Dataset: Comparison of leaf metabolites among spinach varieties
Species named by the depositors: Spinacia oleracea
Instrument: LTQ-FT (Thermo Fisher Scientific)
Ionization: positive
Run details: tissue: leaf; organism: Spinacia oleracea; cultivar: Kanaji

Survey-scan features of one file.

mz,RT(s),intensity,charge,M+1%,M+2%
493.115,431,2.9e4,-,-,-
118.086,435,1.2e4,-,-,-
380.032,436,3.9e4,-,-,-
249.206,436,3.2e4,-,-,-
360.142,436,1.2e4,-,-,-
266.232,438,3.6e4,-,-,-
495.113,438,3.6e4,-,-,-
493.116,438,3.4e4,-,-,-
352.259,440,9.4e3,-,-,-
115.086,443,1.8e4,-,-,-
811.918,443,1.6e4,-,-,-
702.264,443,1.2e4,-,-,-
210.060,446,2.9e4,-,-,-
198.185,446,1.4e4,-,-,-
609.267,446,1.4e4,-,-,-
308.091,446,1.4e4,-,-,-
191.084,448,1.4e4,-,-,-
266.232,449,4.3e4,-,-,-
552.176,449,3.3e4,-,-,-
423.016,449,2.5e4,-,-,-
573.105,449,1.9e4,-,-,-
224.185,449,9.1e3,-,-,-
492.174,451,4.4e4,-,-,-
402.087,452,2.1e4,-,-,-
1119.723,452,1.4e4,-,-,-
342.085,454,3.3e4,-,-,-
236.184,454,1.9e4,-,-,-
376.042,454,1.2e4,-,-,-
611.286,456,1.8e4,-,-,-
380.032,460,4.2e4,-,-,-
249.206,460,2.3e4,-,-,-
811.400,461,5.8e3,-,-,-
500.047,463,1.6e4,-,-,-
377.041,465,2.5e4,-,-,-
234.060,465,1.5e4,-,-,-
1495.701,466,1.9e4,-,-,-
381.035,466,9.0e3,-,-,-
596.061,468,1.3e4,-,-,-
404.034,474,2.4e4,-,-,-
407.030,474,9.4e3,-,-,-
398.052,474,8.7e3,-,-,-
266.232,476,3.2e4,-,-,-
807.061,476,2.1e4,-,-,-
500.047,476,1.9e4,-,-,-
786.140,476,9.4e3,-,-,-
150.058,476,6.2e3,-,-,-
615.034,478,3.8e4,-,-,-
230.989,478,2.2e4,-,-,-
230.991,478,1.3e4,-,-,-
765.123,478,1.0e4,-,-,-
361.153,478,8.6e3,-,-,-
193.034,478,8.6e3,-,-,-
232.988,478,7.3e3,-,-,-
249.206,480,2.2e4,-,-,-
230.987,480,1.2e4,-,-,-
308.021,481,2.2e4,-,-,-
234.061,481,1.6e4,-,-,-
210.062,481,1.2e4,-,-,-
198.185,481,1.1e4,-,-,-
143.118,481,8.1e3,-,-,-
424.020,481,6.1e3,-,-,-
610.263,481,4.4e3,-,-,-
438.980,484,1.4e4,-,-,-
540.946,484,1.3e4,-,-,-
380.032,486,4.2e4,-,-,-
599.057,486,2.2e4,-,-,-
404.034,488,2.1e4,-,-,-
379.038,488,2.0e4,-,-,-
308.021,488,2.0e4,-,-,-
394.333,488,1.1e4,-,-,-
599.044,488,5.7e3,-,-,-
381.079,489,1.7e4,-,-,-
188.019,489,6.2e3,-,-,-
616.038,491,1.3e4,-,-,-
168.065,491,9.8e3,-,-,-
409.019,491,7.0e3,-,-,-
159.113,493,1.4e4,-,-,-
479.079,493,1.2e4,-,-,-
204.086,494,1.5e4,-,-,-
304.640,497,7.8e3,-,-,-
234.061,499,1.6e4,-,-,-
385.061,499,5.7e3,-,-,-
380.032,501,4.6e4,-,-,-
377.041,501,2.7e4,-,-,-
249.206,501,2.0e4,-,-,-
376.042,501,1.2e4,-,-,-
310.113,501,1.1e4,-,-,-
403.091,501,5.5e3,-,-,-
557.029,502,1.3e4,-,-,-
810.897,502,8.2e3,-,-,-
424.020,502,7.4e3,-,-,-
266.232,504,3.2e4,-,-,-
381.079,504,1.7e4,-,-,-
198.185,504,1.5e4,-,-,-
324.207,504,1.0e4,-,-,-
366.285,504,9.1e3,-,-,-
391.284,508,1.2e4,-,-,-
193.034,508,1.1e4,-,-,-
810.398,508,1.0e4,-,-,-
195.087,508,8.1e3,-,-,-
380.032,510,3.8e4,1,22,13
294.264,510,1.3e4,-,-,-
310.113,510,1.3e4,-,-,-
234.061,510,1.3e4,-,-,-
906.427,512,1.5e4,2,90,-
801.307,512,8.5e3,-,-,-
360.150,514,3.4e4,-,-,-
379.038,514,2.2e4,-,-,-
230.992,514,5.0e3,-,-,-
236.184,516,1.8e4,-,-,-
159.113,516,1.7e4,-,-,-
610.263,516,3.9e3,-,-,-
189.018,517,5.0e3,-,-,-
391.284,519,1.1e4,-,-,-
376.042,519,1.1e4,-,-,-
324.206,519,9.2e3,-,-,-
249.206,521,2.1e4,-,-,-
811.917,521,1.7e4,-,-,-
409.019,521,5.4e3,-,-,-
308.091,525,3.5e4,-,-,-
267.236,525,5.7e3,-,-,-
143.118,527,7.7e3,-,-,-
188.019,527,7.2e3,-,-,-
224.185,530,1.0e4,-,-,-
382.029,530,7.3e3,-,-,-
423.017,532,1.5e4,-,-,-
204.086,532,1.4e4,-,-,-
342.085,532,6.3e3,-,-,-
308.091,534,4.4e4,-,-,-
266.232,534,3.5e4,-,-,-
360.150,534,2.7e4,-,-,-
150.058,534,9.2e3,-,-,-
541.281,534,5.9e3,-,-,-
207.159,538,7.3e3,-,-,-
164.074,540,9.7e3,-,-,-
304.636,540,3.2e3,-,-,-
810.398,542,1.1e4,-,-,-
405.208,542,4.1e3,-,-,-
177.039,544,5.3e3,-,-,-
235.179,550,1.6e4,-,-,-
376.042,550,1.1e4,-,-,-
143.118,550,7.1e3,-,-,-
540.946,552,2.0e4,-,-,-
218.066,552,9.0e3,-,-,-
377.041,555,2.6e4,-,-,-
266.232,557,3.9e4,-,-,-
249.206,557,2.0e4,-,-,-
224.185,557,1.5e4,-,-,-
304.641,557,8.0e3,-,-,-
168.065,557,6.2e3,-,-,-
223.439,557,6.1e3,-,-,-
379.038,559,2.0e4,-,-,-
236.184,559,1.6e4,-,-,-
249.206,564,2.0e4,-,-,-
224.185,564,9.3e3,-,-,-
1103.699,565,5.4e3,-,-,-
810.947,565,2.8e3,-,-,-
541.280,567,9.1e3,-,-,-
235.183,567,6.2e3,-,-,-
376.042,569,9.2e3,-,-,-
1140.652,569,7.1e3,-,-,-
143.118,571,6.4e3,-,-,-
495.113,573,2.4e4,1,25,-
204.086,573,8.3e3,-,-,-
391.284,575,1.3e4,-,-,-
494.120,575,3.9e3,-,-,-
380.032,578,4.0e4,-,-,-
236.183,578,1.3e4,-,-,-
252.217,578,4.8e3,-,-,-
612.207,579,9.0e3,-,-,-
352.259,579,6.3e3,-,-,-
266.232,583,4.2e4,1,18,-
380.032,583,3.9e4,-,-,-
198.185,583,1.3e4,-,-,-
224.185,583,1.3e4,-,-,-
324.207,583,8.8e3,-,-,-
811.381,583,7.4e3,-,-,-
726.359,583,6.3e3,-,-,-
377.041,585,2.8e4,-,-,-
236.184,585,1.6e4,-,-,-
394.333,585,7.8e3,-,-,-
195.087,585,7.6e3,-,-,-
553.260,587,5.7e3,-,-,-
469.353,589,1.1e4,-,-,-
1139.648,589,1.0e4,-,-,-
497.111,589,6.2e3,-,-,-
279.159,589,5.7e3,-,-,-
189.018,589,4.5e3,-,-,-
609.299,589,4.0e3,-,-,-
610.266,589,2.9e3,-,-,-
380.040,589,2.3e3,-,-,-
266.228,592,4.1e3,-,-,-
198.185,594,9.8e3,-,-,-
207.159,594,7.4e3,-,-,-
493.116,596,2.1e4,-,-,-
391.284,596,1.3e4,-,-,-
143.118,596,8.4e3,-,-,-
812.417,596,6.9e3,-,-,-
304.636,600,3.2e3,-,-,-
204.086,602,8.4e3,-,-,-
377.041,603,2.9e4,-,-,-
249.206,603,2.1e4,-,-,-
378.026,603,1.4e4,-,-,-
810.934,603,1.1e4,-,-,-
188.019,603,7.9e3,-,-,-
236.184,606,1.6e4,-,-,-
168.065,606,9.6e3,-,-,-
376.042,608,9.1e3,-,-,-
599.057,609,4.3e4,-,-,-
615.034,609,4.0e4,-,-,-
423.017,609,3.9e4,-,-,-
1102.697,609,1.6e4,-,-,-
438.980,609,1.4e4,-,-,-
906.428,609,8.9e3,2,105,-
143.118,609,6.7e3,-,-,-
692.074,611,3.3e4,-,-,-
500.549,611,2.2e4,-,-,-
385.061,611,2.2e4,-,-,-
801.308,611,9.9e3,-,-,-
407.030,611,9.6e3,-,-,-
377.041,613,2.7e4,1,16,-
786.140,613,1.8e4,-,-,-
409.019,613,1.2e4,-,-,-
394.330,616,9.5e3,-,-,-
195.087,616,6.0e3,-,-,-
236.184,621,1.3e4,-,-,-
188.019,621,6.8e3,-,-,-
266.232,624,3.5e4,-,-,-
540.612,624,2.5e4,-,-,-
378.031,624,1.8e4,-,-,-
198.185,624,1.1e4,-,-,-
812.418,626,7.7e3,-,-,-
377.041,628,3.2e4,-,-,-
379.038,628,1.8e4,-,-,-
495.114,628,1.8e4,-,-,-
204.086,628,8.5e3,-,-,-
164.074,630,1.9e4,-,-,-
198.185,630,1.0e4,-,-,-
224.185,630,9.9e3,-,-,-
143.118,630,6.8e3,-,-,-
249.206,633,1.7e4,-,-,-
380.023,633,5.6e3,-,-,-
304.636,633,3.7e3,-,-,-
332.133,634,1.5e4,-,-,-
182.081,634,1.5e4,-,-,-
223.107,634,1.0e4,-,-,-
469.321,634,2.8e3,-,-,-
391.284,638,1.4e4,-,-,-
279.159,638,5.1e3,-,-,-
267.236,638,4.9e3,-,-,-
493.116,640,1.6e4,-,-,-
224.185,640,9.5e3,-,-,-
553.260,640,8.5e3,-,-,-
308.091,640,4.6e3,-,-,-
223.107,642,1.8e4,-,-,-
810.433,642,9.2e3,-,-,-
188.019,642,4.2e3,-,-,-
304.637,642,3.4e3,-,-,-
610.264,644,4.1e3,-,-,-
249.206,646,1.9e4,-,-,-
294.264,646,1.3e4,-,-,-
391.284,646,1.3e4,-,-,-
377.033,646,3.0e3,-,-,-
380.032,648,4.5e4,-,-,-
236.184,648,1.9e4,-,-,-
376.042,648,1.2e4,-,-,-
1140.651,648,6.2e3,-,-,-
104.161,648,5.9e3,-,-,-
1120.726,648,5.6e3,-,-,-
223.107,650,2.7e4,-,-,-
810.898,650,9.0e3,-,-,-
189.018,650,4.3e3,-,-,-
182.081,652,3.2e4,1,20,-
377.041,652,3.0e4,1,11,62
818.411,652,7.6e3,-,-,-
394.318,652,6.1e3,-,-,-
551.852,652,4.8e3,-,-,-
224.185,654,1.3e4,-,-,-
810.398,657,1.4e4,-,-,-
1118.649,657,5.1e3,-,-,-
405.209,657,3.5e3,-,-,-
379.031,657,3.1e3,-,-,-
182.081,658,4.2e4,1,16,-
307.082,658,4.0e4,2,49,-
1495.706,658,9.9e3,-,-,-
524.197,658,8.3e3,-,-,-
173.128,660,2.0e4,-,-,-
198.185,660,1.2e4,-,-,-
1139.648,662,9.5e3,-,-,-
279.159,662,4.1e3,-,-,-
195.087,664,8.0e3,-,-,-
811.918,665,2.0e4,-,-,-
308.081,665,1.1e4,-,-,-
183.084,667,7.6e3,-,-,-
223.107,671,4.3e4,-,-,-
304.640,671,6.1e3,-,-,-
380.300,673,1.1e4,-,-,-
143.118,673,7.2e3,-,-,-
308.091,675,9.6e3,-,-,-
249.206,677,1.5e4,-,-,-
132.102,677,1.3e4,-,-,-
324.207,679,7.2e3,-,-,-
223.107,680,4.0e4,-,-,-
551.351,685,7.7e3,-,-,-
811.380,685,7.6e3,-,-,-
132.102,686,1.2e4,-,-,-
726.358,686,9.6e3,-,-,-
394.314,686,9.0e3,-,-,-
380.032,688,3.5e4,-,-,-
810.899,688,1.8e4,-,-,-
338.254,688,6.4e3,-,-,-
377.041,690,2.6e4,-,-,-
380.300,690,1.4e4,-,-,-
470.357,690,7.7e3,-,-,-
810.397,693,1.4e4,-,-,-
224.185,693,1.3e4,-,-,-
182.082,693,6.4e3,-,-,-
266.232,696,3.0e4,-,-,-
380.038,696,6.9e3,-,-,-
469.353,698,1.6e4,-,-,-
236.184,698,1.5e4,-,-,-
294.264,701,9.2e3,-,-,-
1140.650,701,6.5e3,-,-,-
1118.718,703,2.4e4,1,59,-
612.207,707,1.9e4,-,-,-
610.210,707,1.3e4,-,-,-
132.102,711,4.4e4,-,-,-
394.325,713,3.5e4,-,-,-
377.041,713,3.1e4,-,-,-
338.253,713,1.7e4,-,-,-
304.640,713,1.5e4,-,-,-
609.265,715,1.8e4,-,-,-
609.258,717,1.5e4,-,-,-
266.232,728,2.3e4,-,-,-
540.611,730,2.0e4,-,-,-
810.898,730,1.1e4,-,-,-
378.027,732,1.5e4,-,-,-
380.032,733,3.8e4,-,-,-
810.377,736,1.9e4,-,-,-
1495.713,738,3.3e4,-,-,-
612.207,738,2.4e4,-,-,-
394.339,738,2.2e4,-,-,-
810.397,740,2.0e4,-,-,-
132.101,740,1.7e4,-,-,-
179.118,742,3.2e4,-,-,-
609.269,742,1.3e4,-,-,-
235.180,743,4.3e4,-,-,-
811.917,747,2.1e4,-,-,-
610.210,750,1.2e4,-,-,-
236.184,751,1.9e4,-,-,-
391.284,751,1.7e4,-,-,-
266.232,753,3.2e4,-,-,-
249.206,759,1.3e4,-,-,-
378.026,759,1.1e4,-,-,-
380.023,759,4.3e3,-,-,-
143.118,761,9.6e3,-,-,-
188.018,761,6.9e3,-,-,-
359.753,765,9.5e3,-,-,-
266.228,765,4.0e3,-,-,-
266.232,767,3.9e4,-,-,-
377.041,767,3.2e4,1,20,67
469.353,767,2.1e4,1,42,-
236.184,767,1.9e4,-,-,-
224.185,767,1.2e4,-,-,-
294.264,767,1.1e4,-,-,-
198.185,767,9.8e3,-,-,-
188.019,767,7.0e3,-,-,-
538.126,769,3.4e4,-,-,-
142.097,769,6.8e3,-,-,-
1140.651,773,6.9e3,-,-,-
418.134,775,2.2e4,-,-,-
143.118,778,8.5e3,-,-,-
168.102,781,1.1e4,-,-,-
240.145,783,9.9e3,-,-,-
143.117,785,7.3e3,-,-,-
391.284,787,1.5e4,-,-,-
394.170,787,1.3e4,-,-,-
266.232,789,3.8e4,1,21,-
377.041,789,2.9e4,-,-,-
198.185,789,1.2e4,-,-,-
209.128,789,1.1e4,-,-,-
168.102,789,9.0e3,-,-,-
470.356,791,8.4e3,-,-,-
493.116,791,4.7e3,-,-,-
394.332,793,7.5e3,-,-,-
359.750,793,6.6e3,-,-,-
430.191,795,3.6e4,-,-,-
236.184,795,1.7e4,-,-,-
609.299,795,5.1e3,-,-,-
377.041,797,3.0e4,-,-,-
540.946,797,2.7e4,-,-,-
1119.723,797,2.0e4,-,-,-
447.198,797,1.8e4,-,-,-
224.185,797,1.3e4,-,-,-
294.264,797,1.1e4,-,-,-
285.083,797,8.8e3,-,-,-
539.617,797,7.5e3,-,-,-
811.918,799,2.3e4,-,-,-
249.206,799,1.4e4,-,-,-
478.137,799,1.3e4,-,-,-
